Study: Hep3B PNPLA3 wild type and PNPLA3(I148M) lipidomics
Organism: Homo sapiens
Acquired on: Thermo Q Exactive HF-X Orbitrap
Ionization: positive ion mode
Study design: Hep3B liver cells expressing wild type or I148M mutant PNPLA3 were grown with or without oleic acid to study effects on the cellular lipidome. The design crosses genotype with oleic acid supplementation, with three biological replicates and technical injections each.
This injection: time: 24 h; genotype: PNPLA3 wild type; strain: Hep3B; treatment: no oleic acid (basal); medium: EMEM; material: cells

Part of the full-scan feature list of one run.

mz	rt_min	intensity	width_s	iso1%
788.6530	14.56	1.0e7	13	52
810.5980	14.58	3.6e7	32	49
788.6813	14.59	9.0e6	12	42
796.5844	14.71	2.9e7	7	52
785.6531	14.72	8.5e7	15	50
1134.7874	14.95	1.4e7	7	68
772.5850	15.05	1.7e7	8	50
799.6685	15.08	5.5e7	17	50
586.5403	15.13	2.9e7	7	38
591.4958	15.13	1.5e7	7	39
313.2735	15.14	5.3e7	8	19
551.5032	15.14	1.6e7	6	40
1186.0182	15.14	1.2e7	8	82
1281.8407	15.14	8.8e6	7	75
612.5560	15.17	8.8e7	9	42
617.5113	15.17	3.2e7	12	40
577.5189	15.17	3.2e7	8	44
1108.7714	15.17	2.1e7	8	69
339.2892	15.19	7.4e7	8	23
1212.0337	15.19	1.3e7	10	76
1207.0782	15.19	9.6e6	7	81
633.4853	15.19	8.5e6	12	-
638.5716	15.20	1.0e8	8	43
603.5344	15.20	2.5e7	8	42
1238.0493	15.22	1.1e7	8	88
643.5268	15.23	2.9e7	8	44
659.5009	15.23	9.2e6	8	45
662.5717	15.26	5.3e7	5	46
341.3050	15.26	9.5e6	6	22
667.5272	15.28	2.7e7	5	48
683.5010	15.28	9.4e6	5	46
773.6535	15.42	2.3e7	20	52
802.6321	15.43	9.6e6	30	51
780.5902	15.48	1.1e7	7	49
906.2593	15.56	1.3e7	9	86
576.5714	15.59	8.8e6	6	42
594.5820	15.59	8.6e6	6	41
799.6688	15.66	2.7e7	16	54
646.6131	15.68	3.4e7	5	43
628.6025	15.68	2.9e7	5	43
668.5946	15.68	2.4e7	5	45
810.6816	15.71	2.9e7	6	54
832.6623	15.71	1.0e7	6	51
813.6841	15.80	5.0e8	15	53
835.6658	15.80	4.9e7	12	52
774.6007	15.84	2.1e7	7	47
620.5973	15.89	2.1e7	5	47
602.5867	15.89	1.9e7	5	43
642.5791	15.89	1.1e7	7	45
766.6551	15.90	1.1e7	6	52
784.6659	15.92	3.5e7	6	50
806.6479	15.92	1.1e7	5	55
850.6305	15.96	9.2e6	7	72
787.6687	16.02	2.4e8	19	50
809.6505	16.04	2.2e7	15	49
842.6629	16.04	1.3e7	22	55
816.6475	16.11	2.5e7	27	51
634.6131	16.14	8.8e6	5	46
656.5950	16.14	8.3e6	6	55
790.6311	16.15	1.2e7	20	51
824.6156	16.18	2.3e7	6	54
813.6844	16.35	1.6e8	19	-
815.6943	16.35	3.7e7	19	32
835.6662	16.35	1.3e7	12	56
645.5426	16.45	1.4e7	13	44
1136.8030	16.48	3.9e7	5	65
666.6029	16.48	2.2e7	5	50
671.5583	16.48	1.5e7	5	46
1153.8296	16.48	8.2e6	5	66
827.7000	16.49	1.2e7	14	56
614.5716	16.54	1.6e7	5	41
619.5269	16.54	1.4e7	5	37
798.6816	16.54	1.4e7	7	54
634.6131	16.54	1.1e7	5	40
616.6026	16.54	8.2e6	5	42
579.5345	16.54	8.1e6	5	37
640.5872	16.55	2.2e7	5	44
341.3049	16.55	1.3e7	5	23
648.6289	16.71	9.9e7	5	48
630.6184	16.71	8.6e7	5	48
670.6107	16.71	4.4e7	6	48
692.6663	16.71	1.2e7	6	46
967.8802	16.76	1.5e7	7	68
802.6878	16.79	3.5e7	18	28
801.6846	16.84	6.7e7	18	-
606.6177	16.86	1.3e7	5	44
622.6133	16.89	4.1e7	5	45
604.6028	16.89	3.8e7	5	43
644.5953	16.89	2.6e7	5	47
834.6790	17.07	1.7e7	6	54
812.6973	17.09	8.7e7	5	53
794.6866	17.09	2.2e7	5	53
841.7158	17.10	2.3e7	15	55
648.6289	17.12	7.3e7	5	47
630.6184	17.12	6.3e7	5	48
670.6107	17.12	4.0e7	5	49
692.6662	17.12	1.2e7	5	51
852.6470	17.28	1.7e7	5	60
967.8799	17.34	2.9e7	6	67
815.7000	17.36	3.1e8	14	54
837.6816	17.36	2.8e7	11	53
636.6288	17.43	1.8e7	7	44
618.6182	17.43	1.6e7	7	44
658.6111	17.43	1.3e7	7	43
1266.1310	17.49	1.1e7	5	90
608.6343	17.73	8.6e6	6	43
650.6446	17.90	1.6e8	5	46
632.6342	17.90	1.3e8	5	46
672.6265	17.90	4.8e7	5	46
694.6819	17.90	1.2e7	5	48
840.7288	17.92	8.1e6	5	58
812.6554	18.16	1.5e7	6	57
1388.9602	18.20	9.7e6	11	82
1414.9749	18.32	2.4e7	8	86
738.6606	18.35	1.5e7	8	52
765.6791	18.38	8.8e6	21	32
1440.9904	18.41	2.4e7	10	90
882.7334	18.50	7.9e7	4	66
843.7312	18.50	1.1e7	26	58
1467.0061	18.52	1.4e7	8	85
908.7908	18.53	9.1e6	4	53
764.6762	18.59	1.5e7	12	-
636.6654	18.59	1.3e7	4	48
1390.9757	18.64	1.2e7	12	88
678.6759	18.68	1.4e7	6	49
660.6653	18.68	1.1e7	5	46
1416.9906	18.71	4.1e7	10	86
790.6919	18.72	1.2e7	22	60
866.7236	18.74	1.4e7	6	74
840.7075	18.75	1.7e7	4	56
383.3307	18.78	9.8e6	4	27
1443.0063	18.80	5.2e7	10	89
1469.0220	18.90	2.8e7	10	90
842.7231	18.96	1.4e7	9	-
816.7071	18.98	1.8e7	6	59
797.6625	19.04	2.0e7	17	54
792.7073	19.05	2.5e8	8	57
521.4563	19.05	1.9e7	6	37
766.6917	19.07	2.6e8	7	53
771.6468	19.07	2.0e7	9	57
547.4719	19.07	8.5e6	7	35
740.6760	19.08	9.2e7	5	52
495.4406	19.08	1.4e7	5	33
549.4875	19.08	9.7e6	7	43
493.4249	19.08	8.6e6	7	36
1419.0055	19.11	2.1e7	12	88
818.7228	19.14	8.2e7	25	65
1445.0210	19.17	5.4e7	10	84
868.7384	19.20	3.9e7	6	67
842.7228	19.20	2.8e7	5	64
1471.0366	19.26	4.2e7	10	89
880.7172	19.27	1.8e8	5	66
863.6908	19.27	6.1e7	5	63
907.7278	19.27	2.1e7	5	64
885.6725	19.27	1.2e7	5	66
944.7696	19.30	1.2e7	4	73
844.7385	19.36	6.4e7	11	62
806.7230	19.38	8.0e7	8	59
920.7698	19.38	4.6e7	6	74
894.7543	19.39	1.2e8	6	66
780.7073	19.39	9.2e7	6	53
899.7098	19.39	8.7e6	7	67
868.7386	19.41	9.6e7	5	63
832.7385	19.41	3.1e7	16	63
754.6916	19.42	2.1e7	6	55
946.7852	19.48	1.1e7	12	77
858.7542	19.50	1.0e7	16	73
1447.0361	19.58	1.4e7	11	89
875.7091	19.58	1.1e7	6	57
870.7542	19.60	1.2e8	7	64
896.7697	19.60	7.8e7	7	69
844.7385	19.60	7.7e7	4	58
922.7841	19.60	2.2e7	11	76
1473.0513	19.60	1.3e7	8	76
825.6941	19.64	2.2e7	18	55
575.5029	19.66	3.5e7	5	38
849.7636	19.66	2.0e7	19	-
1649.4591	19.66	1.6e7	12	123
876.7638	19.66	1.1e7	14	50
820.7385	19.67	1.0e9	9	58
1623.4440	19.67	3.7e7	7	112
794.7230	19.69	1.3e9	7	54
549.4875	19.69	6.8e7	7	40
1597.4284	19.69	5.7e7	6	106
521.4562	19.69	5.1e7	8	44
547.4718	19.69	2.0e7	10	-
800.6815	19.69	9.7e6	11	34
1571.4128	19.70	5.3e7	5	114
577.5187	19.70	1.9e7	6	49
495.4405	19.72	4.3e7	7	34
523.4722	19.72	3.9e7	6	36
1545.3969	19.72	3.1e7	4	96
768.7074	19.73	4.3e8	5	54
799.6783	19.73	1.9e7	10	-
773.6628	19.73	8.7e6	6	60
1519.3823	19.73	8.2e6	3	134
850.7475	19.73	8.1e6	9	-
551.5034	19.75	1.4e7	5	48
846.7542	19.78	4.4e8	18	61
922.7853	19.78	4.7e7	5	77
896.7696	19.79	1.3e8	5	66
870.7541	19.82	9.6e7	5	65
782.7232	19.88	3.0e7	5	55
851.7097	19.88	1.5e7	12	64
884.7699	19.89	2.1e7	5	60
910.7855	19.89	1.5e7	11	68
877.7251	19.89	1.0e7	9	69
858.7548	19.89	8.6e6	5	-
872.7697	19.92	2.0e8	16	62
860.7699	19.94	1.7e8	7	66
948.8013	19.94	7.5e7	5	67
839.7099	19.94	1.4e7	11	54
834.7544	19.97	4.6e8	7	58
922.7857	19.97	2.9e8	5	65
563.5034	19.97	1.6e7	5	35
1625.4601	19.97	1.0e7	4	105
561.4874	19.97	8.1e6	6	42
808.7388	19.98	4.6e8	5	54
535.4719	19.98	1.4e7	6	39
813.6937	19.98	1.3e7	7	61
523.4719	19.98	9.6e6	4	34
896.7699	20.00	2.5e8	5	65
782.7230	20.01	1.0e8	5	51
974.8165	20.03	1.1e7	5	65
886.7854	20.04	4.2e7	11	66
950.8166	20.07	7.9e7	7	71
929.7563	20.10	1.3e7	6	73
924.8012	20.12	2.6e8	6	69
903.7411	20.13	1.9e7	4	56
912.8007	20.13	9.0e6	6	87
898.7856	20.15	3.9e8	5	65
796.7387	20.15	2.1e7	4	56
976.8321	20.15	1.1e7	5	68
1755.5412	20.16	8.9e6	4	118
872.7699	20.17	1.5e8	4	61
879.7405	20.17	1.4e7	4	64
1729.5231	20.17	8.5e6	4	143
874.7852	20.19	9.8e8	5	60
1705.5223	20.19	6.5e7	5	102
603.5342	20.19	3.8e7	5	44
1686.5569	20.19	1.6e7	4	105
829.7980	20.20	3.2e8	5	55
1660.5383	20.20	3.7e7	4	112
570.5468	20.20	2.7e7	4	36
828.7914	20.20	1.9e7	4	-
854.7273	20.20	8.9e6	8	34
848.7698	20.22	1.9e9	7	60
1679.5070	20.22	1.1e8	5	114
575.5031	20.22	7.0e7	7	37
1653.4911	20.23	1.6e8	5	115
577.5188	20.23	8.5e7	6	44
1634.5214	20.23	2.2e7	4	120
822.7542	20.26	1.7e9	7	56
549.4874	20.26	1.4e8	7	35
1627.4752	20.26	1.3e8	5	117
827.7099	20.26	1.3e7	10	59
523.4718	20.28	1.0e8	6	34
1601.4591	20.28	8.6e7	4	112
551.5032	20.28	7.2e7	6	41
796.7384	20.29	7.8e8	5	56
1575.4435	20.29	3.9e7	4	93
950.8158	20.29	1.8e7	6	69
874.7854	20.34	8.6e8	7	62
924.8008	20.34	5.8e7	5	72
601.5186	20.34	1.6e7	8	48
1731.5367	20.34	1.3e7	9	125
879.7410	20.35	1.3e7	9	56
898.7852	20.37	3.9e7	5	54
853.7253	20.37	1.7e7	8	72
938.8159	20.37	1.5e7	6	67
904.7944	20.38	8.7e6	7	54
900.8009	20.41	2.6e8	10	66
810.7541	20.41	7.1e7	5	62
912.8007	20.41	1.5e7	8	67
888.8012	20.44	3.9e8	5	66
893.7566	20.44	9.8e6	5	53
976.8320	20.44	8.7e6	5	70
1733.5517	20.46	1.5e7	5	109
1719.5378	20.46	9.4e6	6	127
862.7857	20.47	1.2e9	6	63
1707.5378	20.47	3.8e7	4	127
589.5187	20.47	2.6e7	5	45
867.7408	20.47	2.1e7	6	61
918.8114	20.47	1.1e7	6	56
563.5031	20.50	5.3e7	7	37
1681.5227	20.50	4.5e7	4	121
950.8168	20.50	3.0e7	6	67
836.7700	20.52	1.2e9	5	58
1655.5067	20.52	4.1e7	4	109
841.7253	20.52	2.0e7	6	64
892.7946	20.52	1.1e7	6	61
537.4874	20.53	2.5e7	6	39
1629.4901	20.53	1.8e7	4	120
810.7542	20.54	3.5e8	5	56
924.8009	20.54	6.5e7	5	60
914.8167	20.54	3.1e7	11	58
978.8478	20.56	1.3e8	4	75
815.7092	20.56	1.1e7	4	50
952.8324	20.59	4.7e8	5	70
957.7873	20.59	1.6e7	5	68
926.8167	20.62	3.5e8	5	64
931.7720	20.62	1.1e7	4	67
940.8316	20.62	9.7e6	6	61
369.3513	20.63	3.5e7	4	31
714.6179	20.63	3.2e7	4	52
907.7717	20.65	2.5e7	4	63
958.8412	20.65	1.1e7	4	77
902.8167	20.66	1.5e9	4	66
1787.5995	20.66	3.9e7	4	133
824.7691	20.66	2.8e7	4	57
1761.5850	20.68	1.2e8	4	128
603.5343	20.68	1.0e8	6	40
881.7562	20.69	2.0e7	5	60
876.8012	20.71	2.9e9	5	62
1735.5695	20.71	2.7e8	4	124
884.4445	20.71	9.7e6	6	-
869.2559	20.71	9.2e6	6	-
1709.5539	20.74	2.8e8	4	118
577.5187	20.74	2.4e8	7	39
850.7855	20.75	2.9e9	6	59
1683.5381	20.75	3.3e8	4	121
855.7412	20.75	1.3e7	12	59
858.0896	20.75	1.1e7	5	-
843.5738	20.75	1.0e7	6	-
1657.5224	20.78	2.0e8	4	108
551.5031	20.80	2.6e8	6	40
549.4874	20.80	1.4e7	6	28
523.4718	20.80	1.3e7	5	32
831.7348	20.80	8.7e6	4	-
824.7700	20.81	1.6e9	5	58
1631.5068	20.81	1.4e8	4	114
829.7250	20.83	2.0e7	6	49
880.7963	20.83	8.7e6	5	66
902.8167	20.84	3.1e8	6	65
1671.5366	20.84	9.0e6	5	108
580.5376	20.84	8.1e6	7	-
1697.5542	20.86	7.9e6	11	129
881.7562	20.87	1.2e7	5	44
940.8312	20.87	8.7e6	5	61
916.8323	20.90	2.4e8	5	67
838.7853	20.90	1.5e8	5	58
928.8321	20.90	1.0e8	8	69
862.7846	20.90	8.2e6	5	60
954.8478	20.92	8.1e7	5	71
369.3513	20.92	1.8e7	5	29
617.5498	20.93	1.3e7	5	47
890.8168	20.95	9.8e8	5	62
895.7723	20.95	2.3e7	5	66
1763.6001	20.95	1.9e7	4	122
946.8408	20.95	1.1e7	5	64
1737.5858	20.96	2.5e7	5	129
591.5344	20.98	3.3e7	6	46
864.8013	20.99	1.1e9	5	61
1711.5693	20.99	3.1e7	5	132
869.7565	20.99	2.8e7	6	56
920.8259	20.99	1.3e7	6	66
1006.8792	21.01	1.6e7	10	79
1685.5532	21.02	1.6e7	4	131
579.5345	21.02	8.5e6	8	-
838.7856	21.03	5.6e8	4	57
565.5188	21.03	3.0e7	6	41
1659.5380	21.03	8.3e6	4	129
980.8636	21.05	9.9e7	7	71
843.7407	21.05	2.1e7	4	62
685.6241	21.05	1.7e7	251	-
681.6502	21.05	1.4e7	59	-
894.8103	21.05	1.1e7	4	56
942.8477	21.06	1.3e7	13	76
369.3514	21.08	1.0e7	4	32
954.8478	21.09	1.1e8	5	68
701.6187	21.09	4.1e7	59	52
935.8032	21.11	2.4e7	4	72
986.8726	21.11	1.1e7	4	75
930.8480	21.12	8.7e8	5	69
1843.6635	21.12	1.4e7	5	124
1817.6481	21.14	3.6e7	4	130
631.5655	21.14	3.2e7	5	50
1791.6325	21.15	1.2e8	4	127
909.7882	21.15	2.8e7	6	60
960.8574	21.15	1.1e7	5	74
1797.5884	21.15	8.4e6	3	54
904.8326	21.17	2.1e9	6	63
603.5344	21.17	1.7e7	7	40
928.8319	21.17	1.4e7	4	62
1765.6168	21.20	1.1e8	4	132
878.8169	21.21	2.7e9	6	62
1739.6008	21.21	1.8e8	4	119
605.5500	21.21	8.1e7	7	43
883.7719	21.21	2.7e7	6	66
934.8433	21.21	1.2e7	6	62
1745.5605	21.21	9.0e6	4	55
577.5188	21.23	6.7e7	7	36
878.7358	21.24	9.5e6	6	-
1713.5853	21.26	1.2e8	4	112
1719.5421	21.26	8.3e6	4	60
852.8013	21.27	1.9e9	5	59
579.5344	21.27	1.1e8	7	44
1687.5694	21.27	9.8e7	4	118
551.5031	21.27	6.1e7	5	37
908.8257	21.29	1.4e7	5	59
